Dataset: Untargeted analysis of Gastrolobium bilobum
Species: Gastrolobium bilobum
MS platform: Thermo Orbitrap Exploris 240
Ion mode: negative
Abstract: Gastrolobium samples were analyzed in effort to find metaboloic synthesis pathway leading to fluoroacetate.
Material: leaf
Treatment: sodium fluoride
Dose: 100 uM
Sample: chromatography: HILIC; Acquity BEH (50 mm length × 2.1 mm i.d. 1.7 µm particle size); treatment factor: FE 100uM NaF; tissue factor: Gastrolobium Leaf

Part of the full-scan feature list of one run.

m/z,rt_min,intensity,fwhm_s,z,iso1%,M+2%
93.021,1.09,1.4e5,2,-,-,-
357.005,1.10,2.4e5,4,-,-,-
385.099,1.10,1.8e5,3,-,-,-
191.039,1.10,6.2e4,2,-,-,-
412.148,1.10,7.1e4,3,-,-,-
134.047,1.10,6.3e5,12,-,-,-
175.016,1.10,3.1e5,1,-,-,-
177.041,1.10,1.6e5,2,-,-,-
68.002,1.10,1.3e5,3,-,-,-
296.981,1.10,7.9e4,5,-,-,-
124.988,1.10,7.3e4,1,-,-,-
120.032,1.10,2.2e5,3,-,-,-
163.025,1.10,1.6e5,9,-,-,-
66.010,1.10,9.7e4,2,-,-,-
204.085,1.11,7.9e4,1,-,-,-
131.026,1.11,7.3e4,1,-,-,-
263.041,1.11,1.8e5,3,-,-,-
335.098,1.11,1.4e5,3,-,-,-
211.094,1.11,1.2e5,3,-,-,-
294.028,1.11,6.6e4,2,-,-,-
288.006,1.11,2.8e5,3,-,-,-
291.036,1.11,1.2e5,2,-,-,-
407.145,1.11,6.4e4,1,-,-,-
336.999,1.11,3.7e5,3,-,-,-
284.137,1.11,2.5e5,2,-,-,-
347.062,1.11,9.8e4,2,-,-,-
307.068,1.11,7.9e4,1,-,-,-
374.169,1.12,1.8e5,2,-,-,-
551.271,1.12,1.5e5,3,-,-,-
115.004,1.12,1.2e5,2,-,-,-
202.074,1.12,8.4e4,1,-,-,-
281.052,1.12,3.1e5,2,-,-,-
301.127,1.12,1.1e5,2,-,-,-
319.067,1.12,9.0e4,2,-,-,-
329.085,1.12,7.5e4,2,-,-,-
304.029,1.12,7.3e4,5,-,-,-
136.028,1.12,1.2e5,3,-,-,-
68.014,1.12,7.0e4,1,-,-,-
254.933,1.12,6.2e4,1,-,-,-
416.084,1.12,6.9e4,2,-,-,-
